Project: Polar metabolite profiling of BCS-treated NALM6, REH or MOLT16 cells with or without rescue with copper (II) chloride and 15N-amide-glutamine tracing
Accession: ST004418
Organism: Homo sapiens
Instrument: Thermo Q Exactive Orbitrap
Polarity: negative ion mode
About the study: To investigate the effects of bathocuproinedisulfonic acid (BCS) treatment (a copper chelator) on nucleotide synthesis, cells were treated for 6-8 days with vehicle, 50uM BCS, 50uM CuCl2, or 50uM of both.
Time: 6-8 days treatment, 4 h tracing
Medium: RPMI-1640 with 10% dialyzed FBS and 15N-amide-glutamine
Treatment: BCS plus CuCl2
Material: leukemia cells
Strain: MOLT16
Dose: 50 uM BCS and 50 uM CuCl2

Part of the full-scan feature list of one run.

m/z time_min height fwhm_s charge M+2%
166.056 0.60 5.1e5 33 - -
166.056 0.76 5.1e5 9 - -
80.965 0.83 5.1e5 20 - -
416.293 1.58 1.7e5 8 3 -
773.535 1.66 2.9e5 13 - -
821.536 1.66 1.8e5 8 1 -
819.520 1.66 1.6e5 10 1 -
788.547 1.69 1.9e6 15 1 18
810.531 1.69 1.5e6 12 1 -
836.545 1.69 1.2e6 12 1 -
484.307 1.69 1.1e6 11 1 -
760.515 1.69 1.1e6 15 1 -
812.546 1.69 8.9e5 13 1 22
834.531 1.69 8.2e5 10 - -
835.535 1.69 8.1e5 13 - -
838.561 1.69 7.2e5 12 1 19
786.531 1.69 6.1e5 15 1 -
747.519 1.69 5.8e5 19 - -
863.567 1.69 5.6e5 20 1 16
861.552 1.69 4.9e5 15 1 -
857.520 1.69 4.9e5 15 1 -
774.545 1.69 4.5e5 32 - -
98.398 1.69 3.3e5 10 - -
534.304 1.69 3.1e5 10 1 -
913.582 1.69 2.9e5 12 1 29
393.769 1.69 2.8e5 10 2 -
911.567 1.69 2.7e5 15 1 -
859.534 1.69 2.2e5 16 - -
98.510 1.69 1.7e5 9 - -
465.305 1.69 1.5e5 10 - -
808.515 1.69 1.4e5 12 - -
909.551 1.69 1.4e5 10 1 -
654.304 1.70 1.9e6 11 1 5
434.310 1.70 3.3e5 11 1 -
626.273 1.70 3.1e5 10 1 -
456.275 1.70 1.5e5 13 1 -
750.546 1.71 1.7e6 53 1 23
748.530 1.71 1.3e6 29 1 -
883.536 1.71 6.9e5 12 1 -
764.525 1.71 5.0e5 26 1 -
776.561 1.71 4.5e5 19 - -
312.292 1.71 4.2e5 11 1 -
284.260 1.71 3.3e5 10 1 -
716.525 1.71 2.8e5 35 - -
326.188 1.71 2.6e5 15 - -
379.754 1.71 1.4e5 8 2 -
339.200 1.73 4.8e5 15 - -
766.542 1.73 2.2e6 42 1 18
722.515 1.73 2.1e6 35 1 -
298.944 1.73 9.1e5 10 - -
746.515 1.73 6.1e5 29 - -
868.573 1.73 6.0e5 33 1 -
297.154 1.73 5.6e5 19 - -
775.550 1.73 3.7e5 16 - -
852.578 1.73 2.8e5 25 - -
404.761 1.73 1.9e5 12 - -
742.541 1.73 1.9e5 42 - -
762.516 1.73 1.5e5 7 - -
265.149 1.75 1.1e6 16 1 5
226.006 1.75 2.0e5 8 - -
325.185 1.76 1.3e6 20 - -
846.588 1.76 9.9e5 47 1 -
829.581 1.76 4.6e5 50 - -
536.507 1.76 2.6e5 13 1 -
867.562 1.76 1.6e5 4 - -
91.178 1.76 1.4e5 10 - -
456.965 1.78 2.6e5 6 - -
279.161 1.78 2.5e5 16 - -
334.002 1.78 2.4e5 19 - -
347.035 1.78 2.4e6 21 1 -
275.980 1.78 1.2e6 22 - -
842.557 1.78 1.1e6 35 1 -
870.588 1.78 7.7e5 38 1 -
224.003 1.78 7.3e5 26 - -
281.249 1.78 7.1e5 16 1 -
854.594 1.78 4.9e5 45 1 -
269.249 1.78 4.5e5 17 - -
426.988 1.78 3.8e5 4 - -
290.991 1.78 3.5e5 24 - -
857.612 1.78 2.7e5 28 - -
423.235 1.78 2.7e5 10 - -
379.208 1.78 2.7e5 10 - -
738.510 1.78 2.6e5 26 1 -
268.984 1.78 2.5e5 10 - -
804.578 1.78 2.4e5 12 - -
363.979 1.78 2.0e5 25 - -
575.351 1.78 1.8e5 16 - -
303.234 1.78 1.7e5 15 - -
392.029 1.78 1.5e5 7 - -
311.169 1.80 1.3e6 20 1 -
276.988 1.80 1.1e6 24 1 -
447.135 1.80 8.2e5 20 1 -
318.999 1.80 2.2e5 19 - -
253.218 1.80 1.8e5 19 - -
349.009 1.81 2.3e6 25 1 10
180.014 1.81 1.2e6 28 - -
265.029 1.81 1.1e6 26 - -
828.578 1.81 9.6e5 32 - -
818.557 1.81 8.7e5 41 1 -
227.203 1.81 8.4e5 21 1 -
241.218 1.81 5.8e5 16 - -
850.002 1.81 5.6e5 23 - -
848.603 1.81 5.2e5 55 1 -
305.020 1.81 3.7e5 24 - -
105.752 1.81 3.0e5 26 - -
780.575 1.81 3.0e5 15 1 -
94.115 1.81 3.0e5 16 - -
94.754 1.81 2.8e5 28 - -
122.993 1.81 2.8e5 9 - -
213.187 1.81 2.3e5 26 - -
866.557 1.81 2.0e5 26 - -
230.995 1.81 1.8e5 9 - -
341.061 1.81 1.8e5 21 - -
289.024 1.81 1.8e5 13 - -
150.016 1.81 1.7e5 9 - -
235.171 1.81 1.6e5 17 - -
316.011 1.81 1.5e5 23 - -
259.985 1.83 5.7e5 29 - -
455.973 1.83 4.4e5 28 - -
382.998 1.83 2.6e5 23 - -
792.541 1.83 2.1e6 47 1 30
375.250 1.83 6.4e5 19 - -
239.130 1.83 3.9e5 26 - -
856.609 1.83 3.9e5 47 - -
724.526 1.83 3.8e5 34 - -
798.251 1.83 3.6e5 16 - -
427.000 1.83 3.0e5 17 - -
106.042 1.83 2.5e5 9 - -
894.587 1.83 2.0e5 15 - -
193.161 1.83 1.9e5 15 - -
195.140 1.83 1.9e5 25 - -
388.062 1.83 1.8e5 19 - -
297.244 1.83 1.8e5 22 - -
248.582 1.83 1.8e5 10 - -
815.030 1.83 1.7e5 16 - -
892.572 1.83 1.7e5 13 - -
388.157 1.83 1.4e5 22 - -
106.996 1.83 1.4e5 7 - -
275.014 1.83 1.4e5 19 - -
485.993 1.85 4.5e5 35 - -
309.171 1.86 2.1e6 19 - -
422.967 1.86 9.0e5 26 - -
391.025 1.86 6.7e5 21 - -
379.027 1.86 6.0e5 26 - -
168.968 1.86 4.3e5 31 - -
422.767 1.86 3.9e5 10 - -
806.594 1.86 3.6e5 54 1 -
806.557 1.86 2.9e5 33 - -
277.182 1.86 2.4e5 12 - -
108.005 1.86 2.2e5 10 - -
154.004 1.86 2.1e5 7 - -
354.103 1.86 1.6e5 23 - -
349.031 1.86 1.5e5 15 - -
394.007 1.87 1.4e5 19 - -
374.246 1.88 2.2e6 22 - -
135.031 1.88 3.9e5 4 - -
212.003 1.88 3.7e5 31 - -
379.040 1.88 3.1e5 25 - -
423.221 1.88 3.0e5 20 - -
826.562 1.88 2.9e5 36 - -
257.990 1.88 2.5e5 23 - -
269.140 1.88 2.2e5 20 - -
269.213 1.88 2.1e5 24 - -
423.044 1.88 2.0e5 13 - -
229.018 1.88 1.9e5 19 - -
761.548 1.88 1.8e5 6 - -
239.061 1.88 1.8e5 6 - -
101.062 1.88 1.5e5 35 - -
221.156 1.88 1.5e5 10 - -
423.027 1.90 8.3e5 28 - -
528.274 1.90 3.8e5 22 1 -
337.013 1.90 2.5e5 19 - -
236.106 1.90 1.8e5 15 - -
425.995 1.90 2.4e6 26 - -
454.970 1.90 2.4e6 28 - -
364.986 1.90 1.8e6 30 1 17
351.980 1.90 1.3e6 22 - -
310.175 1.90 4.0e5 16 - -
423.228 1.90 3.8e5 6 - -
779.565 1.90 3.7e5 45 - -
179.019 1.90 3.5e5 23 - -
152.987 1.90 3.3e5 28 - -
228.023 1.90 3.1e5 10 - -
209.156 1.90 2.0e5 19 - -
223.135 1.90 1.9e5 24 - -
154.997 1.90 1.8e5 9 - -
226.108 1.90 1.6e5 15 - -
277.145 1.90 1.6e5 17 - -
255.198 1.90 1.5e5 7 - -
182.029 1.90 1.5e5 31 - -
226.028 1.90 1.4e5 3 - -
552.275 1.90 1.4e5 16 - -
164.019 1.90 1.4e5 17 - -
352.972 1.92 7.1e5 27 1 -
422.951 1.92 1.6e5 17 - -
155.994 1.93 1.5e6 31 - -
425.005 1.93 1.0e6 13 - -
422.959 1.93 4.1e5 22 - -
378.975 1.93 4.0e5 23 - -
378.812 1.93 3.7e5 13 - -
795.559 1.93 2.5e5 48 - -
830.589 1.93 2.5e5 31 - -
851.001 1.93 2.3e5 20 - -
135.988 1.93 2.2e5 26 - -
153.990 1.93 1.7e5 6 - -
379.209 1.93 1.7e5 12 - -
244.018 1.93 1.6e5 3 - -
299.260 1.93 1.5e5 10 - -
288.017 1.93 1.4e5 22 - -
834.587 1.93 1.4e5 10 - -
408.981 1.95 1.1e6 24 1 27
420.034 1.95 4.7e5 24 - -
244.009 1.95 3.5e5 25 - -
379.198 1.95 3.1e5 24 - -
260.993 1.95 8.5e5 26 - -
352.982 1.95 3.2e5 22 - -
205.161 1.95 2.7e5 38 - -
845.575 1.95 2.4e5 22 - -
753.563 1.95 2.0e5 17 - -
777.564 1.95 1.9e5 31 - -
253.145 1.95 1.7e5 16 - -
424.030 1.95 1.7e5 6 - -
241.182 1.95 1.5e5 16 - -
154.964 1.95 1.5e5 25 - -
778.562 1.98 7.6e5 45 - -
763.562 1.98 7.6e5 47 1 -
248.081 1.98 5.5e5 20 - -
393.023 1.98 5.1e5 23 1 -
506.979 1.98 3.8e5 28 - -
422.766 1.98 3.8e5 16 - -
503.975 1.98 3.0e5 13 - -
185.156 1.98 2.6e5 31 - -
350.017 1.98 2.6e5 19 - -
266.033 1.98 1.9e5 19 - -
295.183 1.98 1.5e5 19 - -
456.975 2.00 1.0e6 12 - -
210.042 2.00 3.4e5 33 - -
584.359 2.00 2.9e5 22 1 -
249.150 2.00 2.9e5 10 - -
271.229 2.00 2.4e5 22 - -
226.010 2.00 1.8e5 6 - -
896.604 2.00 1.4e5 15 - -
410.997 2.00 1.4e5 33 - -
423.021 2.02 5.5e5 26 - -
458.971 2.02 3.9e5 15 - -
350.985 2.02 3.5e5 15 - -
423.036 2.02 3.2e5 33 - -
251.484 2.02 2.7e5 14 - -
349.978 2.02 7.2e5 14 - -
80.965 2.02 5.9e5 163 - -
258.008 2.02 5.6e5 26 - -
233.156 2.02 3.1e5 33 - -
482.256 2.02 2.3e5 22 - -
145.016 2.02 1.9e5 41 - -
199.984 2.02 1.7e5 9 - -
332.986 2.02 1.6e5 10 - -
804.578 2.02 1.6e5 9 - -
171.141 2.05 7.4e5 32 - -
122.993 2.05 3.5e5 34 - -
457.978 2.05 2.2e5 15 - -
498.290 2.05 1.6e5 24 - -
416.948 2.05 1.6e5 29 - -
225.011 2.05 1.4e5 23 - -
332.976 2.07 2.5e5 16 - -
143.109 2.07 9.1e5 9 - -
639.901 2.07 2.6e5 13 - -
744.556 2.07 1.9e5 44 - -
211.135 2.07 1.7e5 34 - -
551.958 2.07 1.6e5 10 - -
154.016 2.07 1.5e5 25 - -
482.758 2.09 1.7e5 19 - -
192.050 2.10 1.2e6 22 1 -
333.092 2.10 9.7e5 26 1 -
221.083 2.10 2.4e5 15 - -
213.151 2.10 1.8e5 22 - -
582.343 2.10 1.4e5 19 - -
242.053 2.12 6.4e5 19 1 -
316.041 2.12 5.8e5 20 - -
376.063 2.12 4.0e5 16 - -
158.128 2.12 2.5e5 22 - -
780.577 2.12 2.0e5 19 - -
199.135 2.12 1.8e5 16 - -
289.102 2.14 3.2e5 16 - -
556.327 2.14 2.9e5 21 1 -
591.945 2.14 2.4e5 18 - -
165.042 2.15 4.2e5 25 - -
212.013 2.15 3.9e5 20 - -
332.072 2.15 2.1e5 19 - -
213.080 2.15 1.7e5 9 - -
185.970 2.17 3.9e5 48 - -
279.045 2.17 3.1e5 18 - -
153.993 2.17 1.8e5 9 - -
344.027 2.17 1.8e5 16 - -
229.960 2.17 1.8e5 35 - -
100.986 2.17 1.7e5 36 - -
378.024 2.19 7.3e5 16 - -
272.051 2.19 6.4e5 19 1 -
284.051 2.19 3.9e5 19 - -
323.035 2.19 1.7e5 19 - -
198.956 2.19 1.6e5 18 - -
165.032 2.19 1.4e5 12 - -
273.067 2.21 1.4e5 12 - -
143.109 2.22 2.0e6 19 1 -
770.056 2.22 5.1e5 18 1 -
254.053 2.22 5.1e5 13 1 5
197.997 2.22 2.9e5 16 - -
152.019 2.22 1.9e5 20 - -
211.099 2.22 1.9e5 28 - -
227.109 2.22 1.7e5 15 - -
457.055 2.24 6.3e5 11 1 10
366.064 2.24 1.9e5 16 - -
272.063 2.24 1.2e6 16 - -
151.011 2.24 5.8e5 25 - -
393.982 2.24 3.3e5 16 - -
123.017 2.24 3.0e5 29 - -
413.065 2.24 1.6e5 12 - -
375.182 2.24 1.4e5 22 - -
268.073 2.27 1.0e6 14 1 -
129.094 2.27 5.4e5 19 - -
295.899 2.27 4.3e5 10 - -
182.039 2.27 2.0e5 16 - -
438.992 2.27 1.4e5 22 - -
312.056 2.29 4.1e5 13 - -
115.042 2.29 1.8e5 32 - -
228.161 2.32 4.6e5 11 1 -
168.985 2.32 2.0e5 25 - -
228.023 2.32 1.6e5 12 - -
136.042 2.32 1.5e5 22 - -
171.104 2.34 5.6e5 22 - -
226.182 2.34 2.8e5 35 - -
185.120 2.34 1.9e5 26 - -
570.041 2.34 1.9e5 8 1 -
268.066 2.34 1.8e5 11 - -
213.975 2.37 1.9e5 9 - -
115.005 2.37 1.9e5 13 - -
318.986 2.37 1.8e5 9 - -
446.972 2.39 2.0e6 6 1 -
458.069 2.39 3.3e5 10 - -
547.079 2.39 2.7e5 6 1 -
206.058 2.39 2.6e5 13 - -
561.971 2.39 1.7e5 12 - -
503.983 2.41 5.6e5 4 1 -
255.061 2.41 2.9e5 7 - -
527.035 2.41 2.2e5 10 1 -
126.997 2.41 1.4e6 7 - -
192.014 2.41 1.2e6 9 1 -
277.029 2.41 9.2e5 7 1 3
703.997 2.41 4.9e5 10 - -
183.104 2.41 2.3e5 4 - -
277.010 2.41 2.1e5 7 2 -
623.981 2.41 1.6e5 6 - -
246.089 2.41 1.6e5 9 - -
276.012 2.43 5.1e5 10 2 -
443.039 2.43 1.7e5 9 - -
125.990 2.44 2.2e6 9 - -
236.003 2.44 1.9e6 6 1 5
141.984 2.44 1.9e6 9 - -
518.052 2.44 1.3e6 6 1 -
334.051 2.44 1.3e6 6 1 -
127.987 2.44 8.0e5 9 - -
279.993 2.44 7.3e5 6 - -
197.014 2.44 6.1e5 9 - -
143.981 2.44 5.7e5 7 - -
153.024 2.44 5.1e5 15 - -
128.995 2.44 4.4e5 9 - -
173.120 2.44 3.5e5 7 - -
157.088 2.44 3.1e5 26 - -
515.983 2.44 2.5e5 9 1 -
206.005 2.44 2.5e5 9 - -
185.988 2.44 2.2e5 18 - -
677.052 2.44 2.2e5 6 - -
199.010 2.44 2.1e5 9 - -
267.063 2.44 2.1e5 9 - -
110.993 2.44 2.0e5 39 - -
396.034 2.44 2.0e5 11 - -
164.060 2.44 1.9e5 12 - -
176.037 2.44 1.9e5 9 - -
263.068 2.44 1.8e5 7 - -
312.997 2.44 1.7e5 6 - -
159.104 2.44 1.4e5 12 - -
497.094 2.46 1.1e6 13 1 -
663.056 2.46 4.8e5 10 1 -
253.047 2.46 4.5e5 10 - -
491.107 2.46 3.2e5 6 - -
238.050 2.46 2.0e5 5 - -
167.048 2.46 1.2e6 9 - -
134.050 2.46 1.1e6 10 - -
122.027 2.46 8.9e5 13 - -
117.048 2.46 8.1e5 10 - -
105.047 2.46 7.9e5 9 - -
112.042 2.46 7.0e5 13 - -
109.042 2.46 6.7e5 18 - -
137.037 2.46 6.3e5 41 - -
150.045 2.46 5.0e5 15 - -
140.037 2.46 4.4e5 6 - -
95.025 2.46 4.2e5 18 - -
119.027 2.46 3.6e5 12 - -
561.149 2.46 3.5e5 4 1 -
112.987 2.46 3.5e5 9 - -
123.022 2.46 2.9e5 7 - -
